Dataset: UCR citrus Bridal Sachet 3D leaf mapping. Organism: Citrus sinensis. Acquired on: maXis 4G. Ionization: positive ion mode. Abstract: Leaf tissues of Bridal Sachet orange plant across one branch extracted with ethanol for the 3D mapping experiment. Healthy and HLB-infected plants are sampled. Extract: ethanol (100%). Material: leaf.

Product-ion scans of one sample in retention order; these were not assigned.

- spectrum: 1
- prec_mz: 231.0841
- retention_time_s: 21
mz         RA
=====================
231.084    999
113.964    166
203.996    118
150.057    96
222.034    81
214.966    78
111.981    70
123.846    67
191.995    44

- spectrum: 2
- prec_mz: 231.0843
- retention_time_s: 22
mz         RA
=====================
231.082    999
228.990    138
186.121    127
186.937    115
166.947    96
134.962    81
138.105    81
175.999    77
116.069    69
201.982    69
201.866    61
217.103    61
188.018    42

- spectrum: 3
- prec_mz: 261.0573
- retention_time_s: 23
mz         RA
=====================
261.058    999
155.977    245
217.062    123
113.963    114
167.024    110
105.029    101
127.053    101
241.945    101
233.072    96
204.049    88
245.141    79
222.987    48

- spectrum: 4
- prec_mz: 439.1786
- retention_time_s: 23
mz         RA
=====================
231.081    999
232.096    150
236.161    146
357.065    115
269.004    111
381.008    111
144.071    99
224.851    95
345.024    95
328.946    91
333.041    91
344.980    87
200.041    79
278.934    79

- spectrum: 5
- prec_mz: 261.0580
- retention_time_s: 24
mz         RA
=====================
261.057    999
160.993    142
98.984     124
136.933    124
250.023    110
209.054    101
243.049    101
216.036    87
199.023    82

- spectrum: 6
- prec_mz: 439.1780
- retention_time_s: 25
mz         RA
=====================
231.084    999
232.084    169
300.900    132
363.031    127
234.885    115
194.989    111
232.111    111
152.049    99
290.897    99
170.957    95
232.954    95
232.046    86
326.988    86
157.092    82

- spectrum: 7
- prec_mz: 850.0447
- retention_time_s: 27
mz         RA
=====================
807.997    999
808.996    229
299.853    164
319.930    143
431.919    139
658.877    131
820.715    123
305.130    119
428.982    111
612.317    111
808.056    111
227.923    106
232.082    102
245.930    94

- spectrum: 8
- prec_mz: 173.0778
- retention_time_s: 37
mz         RA
=====================
173.078    999
100.075    136
139.001    80
147.871    52

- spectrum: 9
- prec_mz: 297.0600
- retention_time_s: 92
mz         RA
=====================
105.033    999
297.064    151
123.040    110
95.012     87
249.167    80
117.057    74
81.035     72
89.058     72
106.033    72
188.135    72
235.124    72
251.055    72
283.167    54
217.111    49

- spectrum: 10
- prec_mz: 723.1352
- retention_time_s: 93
mz         RA
=====================
409.071    999
199.037    353
233.025    335
177.052    225
635.114    220
337.056    147
533.083    147
416.666    142
408.479    133
178.055    110
399.072    110
437.010    110
200.046    105
652.173    105

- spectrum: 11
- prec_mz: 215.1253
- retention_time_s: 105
mz         RA
=====================
215.127    999
177.008    65
182.998    46
197.063    46

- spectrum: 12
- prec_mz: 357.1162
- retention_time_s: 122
mz         RA
=====================
357.114    999
306.094    117
242.094    107
312.020    107
243.047    100
250.058    97
167.085    93
304.959    93
268.043    87
355.175    87
288.922    80
340.871    80
290.043    77
347.998    73

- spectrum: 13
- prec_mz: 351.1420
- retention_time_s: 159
mz         RA
=====================
351.141    999
247.134    618
127.000    283
105.013    177
176.995    135
139.996    125
296.079    121
306.075    116
159.090    102
142.131    98
275.304    98
175.098    88
248.136    88
285.117    84

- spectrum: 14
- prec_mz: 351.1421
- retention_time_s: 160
mz         RA
=====================
351.142    999
247.133    623
126.999    305
265.137    289
327.068    151
271.059    142
248.135    120
341.068    78
290.138    76
117.069    65
272.080    58
85.018     51
93.069     49
345.085    49

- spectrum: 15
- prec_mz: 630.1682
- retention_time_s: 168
mz         RA
=====================
303.088    999
476.119    312
153.015    220
465.140    202
147.064    183
377.053    165
449.142    157
331.099    143
263.052    115
177.054    105
630.163    104
483.112    103
129.052    102
477.109    96

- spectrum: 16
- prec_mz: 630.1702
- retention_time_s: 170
mz         RA
=====================
303.086    999
301.069    672
609.176    288
628.150    246
331.099    242
304.085    234
611.200    211
474.100    177
302.084    154
375.040    146
394.046    138
628.636    138
263.052    131
431.138    131

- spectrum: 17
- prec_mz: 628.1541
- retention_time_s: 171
mz         RA
=====================
301.066    999
463.127    512
303.092    445
315.199    302
381.013    302
317.041    294
305.087    260
345.093    252
501.059    252
393.056    243
452.102    235
323.068    227
317.072    210
597.120    201

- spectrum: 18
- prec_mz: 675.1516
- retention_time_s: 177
mz         RA
=====================
675.158    999
481.212    157
521.402    140
330.085    135
462.104    135
175.085    122
230.031    122
353.035    122
348.084    113
641.541    113
673.271    109
165.087    105
571.074    105
207.060    100

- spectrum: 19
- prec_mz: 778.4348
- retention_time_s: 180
mz         RA
=====================
778.433    999
559.082    149
584.674    149
674.651    145
420.120    140
387.146    131
664.495    131
680.681    131
306.194    117
141.101    112
312.063    112
358.085    112
480.218    107
653.113    107

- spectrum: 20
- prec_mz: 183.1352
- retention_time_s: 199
mz         RA
=====================
183.137    999
159.969    328
180.117    105
124.921    80
166.980    80
156.137    48
142.067    45

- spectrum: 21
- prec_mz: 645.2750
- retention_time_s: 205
mz         RA
=====================
645.270    999
483.223    208
281.173    175
344.223    142
381.971    117
498.501    117
642.309    112
177.055    108
631.263    108
164.071    104
485.030    104
435.020    100
517.867    100
530.771    100

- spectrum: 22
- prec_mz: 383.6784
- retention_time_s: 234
mz         RA
=====================
383.676    999
369.177    140
332.162    100
234.131    97
156.031    84
287.135    81
318.108    81
360.680    81
363.669    81
225.025    78
375.166    78
158.060    72
302.136    72
267.093    69

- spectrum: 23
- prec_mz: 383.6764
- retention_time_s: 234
mz         RA
=====================
383.677    999
374.669    246
360.672    94
354.669    65
326.160    64
267.203    60
233.118    57
256.129    55
330.904    55
340.170    55
283.982    54
145.031    50
369.687    49
363.027    45

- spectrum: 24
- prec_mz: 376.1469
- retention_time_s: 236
mz         RA
=====================
376.149    999
130.063    405
312.119    144
341.137    124
188.043    117
301.060    117
362.160    106
339.099    100
374.152    100
256.099    96
314.126    96
251.996    82
291.832    82
260.071    76

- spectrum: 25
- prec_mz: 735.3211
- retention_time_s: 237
mz         RA
=====================
735.328    999
289.020    149
351.143    149
636.302    141
167.066    137
214.050    137
678.232    133
715.343    129
279.094    121
707.350    121
411.148    110
479.199    110
610.273    110
251.007    102

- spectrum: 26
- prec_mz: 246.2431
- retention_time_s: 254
mz         RA
=====================
202.216    999
169.020    673
221.980    469
218.014    387
136.949    326
228.233    224

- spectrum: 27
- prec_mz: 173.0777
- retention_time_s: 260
mz         RA
=====================
173.078    999
150.015    198
146.004    116
149.940    103
143.995    95
113.959    91
119.007    87
149.006    87
123.992    74
84.950     50

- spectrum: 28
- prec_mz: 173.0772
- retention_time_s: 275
mz         RA
=====================
173.080    999
122.017    105
164.050    102
90.902     46

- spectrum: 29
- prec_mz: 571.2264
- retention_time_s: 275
mz         RA
=====================
571.230    999
323.176    278
159.114    221
526.505    134
117.068    86
105.068    74
177.131    69
127.037    62
324.174    60
147.050    56
267.148    54
145.048    53
187.110    44
527.022    42

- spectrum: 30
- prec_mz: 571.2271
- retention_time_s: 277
mz         RA
=====================
571.225    999
526.511    326
323.179    162
569.275    122
306.169    117
159.117    99
127.036    82
251.052    80
131.085    72
249.892    72
390.817    72
395.102    72
419.401    67
533.012    67

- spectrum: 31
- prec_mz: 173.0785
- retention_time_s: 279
mz         RA
=====================
173.079    999
152.559    129
140.951    86

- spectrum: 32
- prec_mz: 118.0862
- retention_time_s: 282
mz         RA
=====================
118.086    999
100.033    127
96.517     106

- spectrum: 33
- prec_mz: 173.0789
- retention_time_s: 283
mz         RA
=====================
173.078    999
149.008    121
150.016    102
151.941    102
163.972    91
88.012     87
109.065    87
118.941    72
149.941    53
131.927    49

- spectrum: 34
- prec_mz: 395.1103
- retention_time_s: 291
mz         RA
=====================
395.114    999
365.067    186
380.082    112
303.963    102
300.994    72
288.958    57
352.213    57
87.039     55
243.945    50
378.930    50
296.966    45
264.049    42
341.837    42
260.967    35

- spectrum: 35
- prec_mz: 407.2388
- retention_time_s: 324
mz         RA
=====================
407.244    999
405.260    192
375.004    109
288.924    106
158.996    93
295.075    78
230.957    75
255.128    73
349.666    70
379.194    67
320.889    62
389.235    62
320.981    54
362.910    54

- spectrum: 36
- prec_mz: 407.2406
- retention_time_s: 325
mz         RA
=====================
407.242    999
278.195    121
249.077    118
405.266    114
375.058    110
383.867    110
327.937    98
332.146    98
405.148    98
263.002    86
316.985    86
250.974    82
340.860    82
384.437    82

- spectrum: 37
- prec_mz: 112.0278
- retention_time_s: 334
mz         RA
=====================
93.020     999
112.029    716
98.005     279
97.028     262
106.029    209
109.033    209
107.010    161
106.014    105
99.017     61

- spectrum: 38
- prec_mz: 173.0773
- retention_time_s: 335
mz         RA
=====================
173.080    999
122.017    106
150.014    85

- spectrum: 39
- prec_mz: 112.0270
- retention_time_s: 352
mz         RA
=====================
112.027    999
93.021     664
99.020     381
97.010     203
90.944     85
105.971    51

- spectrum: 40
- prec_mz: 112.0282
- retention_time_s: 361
mz         RA
=====================
112.028    999
93.019     559
99.019     273
97.029     119
94.023     110
102.025    104
98.005     85
97.009     79
79.020     66
84.013     66
106.024    35

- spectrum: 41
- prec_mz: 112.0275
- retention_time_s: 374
mz         RA
=====================
112.027    999
93.020     578
99.021     240
97.010     97
90.003     91
89.950     88
95.037     81
96.009     71

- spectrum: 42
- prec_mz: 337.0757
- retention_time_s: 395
mz         RA
=====================
337.075    999
264.008    117
291.009    101
268.947    95
280.039    89
245.149    85
270.949    85
190.897    76
216.948    73
241.025    73
119.066    70
279.210    63
228.056    60
255.988    60

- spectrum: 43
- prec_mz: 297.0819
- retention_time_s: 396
mz         RA
=====================
265.013    999
267.000    888
281.049    682
91.056     587
225.032    507
283.027    491
227.035    460
272.049    444
217.035    428
279.226    428
139.025    380
209.013    365
268.994    365
270.980    349

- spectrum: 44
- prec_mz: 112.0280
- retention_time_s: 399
mz         RA
=====================
112.027    999
99.019     254
93.019     124
84.020     89
97.998     78
106.013    78
90.080     76
103.018    70
107.012    59
75.009     54

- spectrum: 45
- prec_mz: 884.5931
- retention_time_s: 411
mz         RA
=====================
884.595    999
133.083    180
767.804    131
867.590    131
223.162    121
89.056     111
333.979    104
868.609    104
207.059    98
109.030    95
193.121    85
506.723    85
287.025    82
420.203    82

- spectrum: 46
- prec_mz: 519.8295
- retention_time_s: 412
mz         RA
=====================
133.085    999
89.059     913
511.322    698
254.143    682
221.138    671
177.111    618
519.825    559
232.129    521
459.274    510
155.098    467
348.216    446
509.338    414
508.842    328
498.484    317

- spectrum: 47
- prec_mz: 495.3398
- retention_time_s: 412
mz         RA
=====================
493.309    999
89.061     541
133.086    349
481.255    227
437.250    185
177.108    178
210.128    171
486.822    168
265.162    164
221.140    161
243.152    161
166.094    154
493.267    150
476.309    147

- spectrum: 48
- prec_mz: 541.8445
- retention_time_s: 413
mz         RA
=====================
89.061     999
498.495    968
232.131    929
133.086    921
210.121    798
147.082    697
533.330    612
177.113    604
254.143    573
370.234    534
393.211    519
533.832    465
530.848    449
243.150    441

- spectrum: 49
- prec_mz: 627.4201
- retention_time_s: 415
mz         RA
=====================
625.388    999
133.086    381
177.113    296
147.083    251
348.228    224
89.061     220
619.420    215
563.893    179
621.395    152
166.091    139
199.121    139
527.063    139
125.079    134
254.138    134

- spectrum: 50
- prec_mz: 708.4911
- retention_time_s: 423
mz         RA
=====================
708.493    999
277.222    504
89.061     239
133.085    199
178.114    137
691.483    124
163.113    119
546.127    106
639.483    106
135.084    102
277.881    102
691.424    97
320.863    93
407.052    93

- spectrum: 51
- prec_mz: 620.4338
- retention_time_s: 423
mz         RA
=====================
620.441    999
133.086    293
603.415    205
177.115    200
275.229    163
233.186    153
202.904    149
545.169    135
560.042    130
321.237    116
358.889    116
543.192    116
189.016    112
207.109    112

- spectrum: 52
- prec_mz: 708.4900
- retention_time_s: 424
mz         RA
=====================
708.491    999
691.481    181
696.156    104
289.117    101
277.224    95
410.846    95
522.837    95
282.996    92
221.142    83
173.073    80
237.129    80
135.081    77
187.060    77
601.080    77

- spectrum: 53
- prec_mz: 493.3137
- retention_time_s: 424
mz         RA
=====================
493.315    999
177.108    171
246.919    88
358.867    88
155.065    79
422.252    79
430.961    79
419.234    73
390.990    70
360.212    64
340.954    61
474.332    58
318.901    55
361.239    55

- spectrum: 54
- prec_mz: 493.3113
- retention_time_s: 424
mz         RA
=====================
493.316    999
456.272    157
144.074    113
200.937    106
169.018    102
252.807    102
171.060    91
277.214    87
89.061     84
348.084    84
302.953    80
354.818    80
177.108    77
295.056    77

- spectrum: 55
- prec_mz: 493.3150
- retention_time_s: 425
mz         RA
=====================
493.312    999
291.061    82
177.096    78
163.107    71
451.221    63
83.001     61
397.940    61
481.975    59
483.267    59
117.048    56
436.910    56
87.049     54
136.913    54
149.095    54

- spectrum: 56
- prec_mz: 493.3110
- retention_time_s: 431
mz         RA
=====================
357.395    999
234.189    933
391.095    933
152.122    833
206.940    833
404.129    833
115.037    799
363.896    766
388.858    766
432.394    766
228.902    699
286.922    699
289.728    699
329.951    699

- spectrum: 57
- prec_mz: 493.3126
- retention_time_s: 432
mz         RA
=====================
493.314    999
219.183    128
262.785    110
305.163    104
131.085    85
280.899    85
243.111    82
159.119    70
184.071    70
270.939    67
377.901    67
287.147    64
99.092     55
258.878    55

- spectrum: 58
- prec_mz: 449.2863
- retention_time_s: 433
mz         RA
=====================
449.291    999
297.694    122
442.802    105
235.191    71
312.965    71
447.277    65
258.179    63
407.968    60
210.930    57
264.983    57
376.847    57
220.906    54
297.170    54
189.043    51

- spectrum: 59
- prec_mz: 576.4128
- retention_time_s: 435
mz         RA
=====================
576.415    999
559.385    275
277.218    178
560.394    114
144.070    96
217.005    93
428.253    93
484.047    93
548.654    88
303.176    82
507.959    82
243.095    76
508.470    76
557.027    76

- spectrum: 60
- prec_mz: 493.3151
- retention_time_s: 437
mz         RA
=====================
493.318    999
491.298    156
362.807    77
287.134    69
272.885    61
323.739    61
447.095    53
147.079    50
443.224    50
452.841    50
204.951    48
322.900    48
385.941    48
473.326    45

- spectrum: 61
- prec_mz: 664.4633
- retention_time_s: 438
mz         RA
=====================
664.469    999
647.438    182
312.863    91
220.053    84
489.086    84
648.424    82
662.921    77
259.083    75
513.043    75
131.077    72
647.560    70
253.008    68
147.083    65
394.831    61

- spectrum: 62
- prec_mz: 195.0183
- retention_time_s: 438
mz         RA
=====================
135.038    999
89.060     740
143.990    629
168.998    407

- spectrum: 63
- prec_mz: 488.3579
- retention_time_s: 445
mz         RA
=====================
471.336    999
488.365    795
359.207    666
472.336    466
277.215    400
433.731    233
177.114    209
243.149    181
89.060     147
465.902    143
441.489    138
234.190    133
266.282    133
447.688    133

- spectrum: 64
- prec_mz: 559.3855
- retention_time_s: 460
mz         RA
=====================
559.390    999
277.215    496
233.188    409
133.086    388
447.254    307
89.061     297
165.089    227
321.241    223
177.114    208
131.068    134
147.079    129
255.154    106
278.227    106
121.064    104

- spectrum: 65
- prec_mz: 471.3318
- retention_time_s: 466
mz         RA
=====================
471.335    999
359.209    779
133.084    533
89.062     223
121.066    195
277.214    171
165.091    150
327.052    118
210.105    111
295.149    111
321.236    111
430.893    108
469.777    104
209.127    101

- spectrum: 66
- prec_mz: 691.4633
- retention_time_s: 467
mz         RA
=====================
691.472    999
277.217    820
233.191    729
133.088    582
177.110    440
321.234    376
89.063     312
309.190    275
221.142    243
279.163    211
121.062    202
191.105    202
579.345    197
107.070    188

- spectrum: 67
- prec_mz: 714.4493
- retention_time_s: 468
mz         RA
=====================
714.447    999
711.498    61
199.098    50
710.495    42
185.075    38
227.130    31
463.228    31
271.149    29
127.034    29
243.127    26
347.164    26
303.140    25
233.194    25
479.240    25

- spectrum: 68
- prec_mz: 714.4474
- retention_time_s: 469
mz         RA
=====================
714.445    999
287.148    71
375.200    61
391.193    58
479.242    55
199.092    48
232.099    44
171.064    35
463.268    35
155.069    33
711.517    32
271.152    31
693.461    30
480.251    28

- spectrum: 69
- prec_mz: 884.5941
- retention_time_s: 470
mz         RA
=====================
884.593    999
177.115    116
301.159    112
844.983    112
163.104    109
868.556    109
161.121    102
379.003    102
379.972    102
647.069    102
133.088    99
549.744    95
618.749    92
233.184    88

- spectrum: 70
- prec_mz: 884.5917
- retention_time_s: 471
mz         RA
=====================
884.593    999
133.085    216
233.187    190
867.572    164
89.064     151
149.096    117
259.218    91
525.272    76
725.032    73
387.100    71
193.119    69
758.752    69
209.118    67
278.218    60

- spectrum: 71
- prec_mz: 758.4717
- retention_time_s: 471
mz         RA
=====================
758.471    999
435.213    58
755.514    51
463.228    43
685.376    43
551.304    42
183.106    38
754.531    36
89.058     36
287.143    34
233.185    32
419.225    30
369.231    26
155.066    25

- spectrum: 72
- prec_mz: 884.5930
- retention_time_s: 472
mz         RA
=====================
884.590    999
133.086    360
867.561    224
177.108    176
277.210    176
158.957    120
462.185    120
753.008    112
278.218    104
521.021    104
722.008    100
123.080    96
258.883    92
271.148    92

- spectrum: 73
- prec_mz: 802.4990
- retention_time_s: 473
mz         RA
=====================
802.502    999
798.548    134
799.535    69
729.411    38
236.056    37
147.007    35
689.382    35
465.280    34
389.843    33
215.074    32
277.212    31
708.382    31
191.115    30
279.221    30

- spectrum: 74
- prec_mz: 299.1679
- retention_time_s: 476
mz         RA
=====================
299.169    999
161.063    144
251.086    131
224.994    110
129.021    102
148.905    89
189.046    59
239.035    59
279.089    47

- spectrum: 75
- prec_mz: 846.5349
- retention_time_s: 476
mz         RA
=====================
846.533    999
842.565    119
419.217    78
733.828    58
287.145    53
752.109    50
163.027    47
200.143    47
348.167    47
529.041    47
807.990    47
175.983    43
247.122    43
639.696    43

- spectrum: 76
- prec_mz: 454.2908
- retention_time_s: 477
mz         RA
=====================
451.297    999
452.300    432
188.105    358
146.045    291
376.962    283
102.068    253
389.715    253
306.964    246
408.194    231
155.100    224
390.207    216
451.342    216
121.073    209
297.119    209

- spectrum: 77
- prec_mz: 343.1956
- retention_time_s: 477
mz         RA
=====================
343.193    999
327.199    197
240.118    174
161.067    110
80.951     103
174.071    103
146.058    100
145.007    87
163.030    84
276.878    84
168.861    74
281.146    74
295.054    71
151.006    58

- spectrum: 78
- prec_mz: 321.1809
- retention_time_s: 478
mz         RA
=====================
321.185    999
188.018    113
235.953    105
229.901    103
303.121    85
104.957    80
167.066    77
285.136    77
285.891    72
319.151    69
277.088    64
182.039    59
206.979    56
283.022    54

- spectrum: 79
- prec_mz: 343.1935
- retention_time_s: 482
mz         RA
=====================
162.980    999
161.066    772
183.022    704
256.984    568
186.989    545
207.039    522
251.076    431
214.951    409
301.162    409
303.109    363
209.099    341
277.093    341

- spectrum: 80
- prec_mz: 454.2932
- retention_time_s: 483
mz         RA
=====================
451.288    999
113.136    463
232.126    433
259.197    382
451.225    323
89.059     309
277.216    301
445.281    279
452.290    264
210.113    257
127.072    242
348.724    242
389.217    235
415.794    235

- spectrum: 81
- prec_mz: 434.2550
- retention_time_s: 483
mz         RA
=====================
434.259    999
133.081    374
233.190    333
232.130    306
431.744    238
188.105    218
146.095    211
89.057     184
117.082    163
367.695    163
377.867    156
385.423    156
282.178    150
396.056    150

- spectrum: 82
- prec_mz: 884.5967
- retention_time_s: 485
mz         RA
=====================
884.594    999
233.192    160
485.304    117
867.559    91
364.935    86
278.204    84
720.648    71
89.061     68
209.117    68
713.440    66
255.153    63
277.215    63
499.825    63
689.160    61

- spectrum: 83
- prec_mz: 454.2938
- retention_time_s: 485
mz         RA
=====================
451.284    999
431.252    660
190.115    564
121.064    483
175.096    483
335.974    467
348.726    467
378.228    467
158.902    435
177.109    435
210.115    419
233.191    403
218.956    387
230.152    387

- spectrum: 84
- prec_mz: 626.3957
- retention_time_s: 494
mz         RA
=====================
626.395    999
375.194    39
259.125    32
260.119    31
171.065    29
376.226    25
277.213    24
349.170    23
596.800    22
623.445    22
315.055    21
612.522    20
623.359    20
624.352    19

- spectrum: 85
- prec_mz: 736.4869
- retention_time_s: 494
mz         RA
=====================
736.484    999
233.190    278
89.061     192
277.219    125
234.200    120
133.086    100
265.173    86
321.244    86
147.078    72
177.113    67
259.204    67
148.077    58
228.892    58
165.089    57

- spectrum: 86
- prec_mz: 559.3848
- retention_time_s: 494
mz         RA
=====================
559.390    999
133.088    465
277.216    388
447.255    287
149.091    233
449.266    224
178.119    214
321.241    205
303.231    187
233.195    160
278.219    160
370.938    155
515.353    150
122.063    141

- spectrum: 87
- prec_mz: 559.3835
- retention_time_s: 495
mz         RA
=====================
559.389    999
89.060     506
321.241    338
177.116    324
133.085    311
165.092    271
447.266    253
147.082    249
121.061    195
277.214    191
366.730    151
277.246    146
234.193    138
476.478    138

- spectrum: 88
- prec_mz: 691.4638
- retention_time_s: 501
mz         RA
=====================
691.473    999
234.191    807
177.110    717
133.086    696
221.137    596
147.087    504
579.311    434
165.088    424
252.076    424
89.058     394
277.211    383
188.980    353
134.099    323
427.288    282

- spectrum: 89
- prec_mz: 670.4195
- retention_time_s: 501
mz         RA
=====================
670.424    999
667.467    66
243.119    60
597.322    59
155.067    41
262.098    36
435.218    31
478.907    27
557.283    27
666.107    27
303.145    25
188.074    24
667.401    24
668.449    24

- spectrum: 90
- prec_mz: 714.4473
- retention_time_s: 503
mz         RA
=====================
714.449    999
463.256    91
641.364    65
711.495    53
89.061     41
375.200    39
483.951    38
233.172    35
554.350    33
710.501    31
90.063     29
507.277    28
268.126    27
464.228    27

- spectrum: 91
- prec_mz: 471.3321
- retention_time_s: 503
mz         RA
=====================
359.197    999
277.223    762
89.057     457
360.217    398
233.185    389
121.062    373
221.133    364
469.134    330
133.088    322
361.207    288
408.751    254
461.269    246
464.813    237
439.258    229
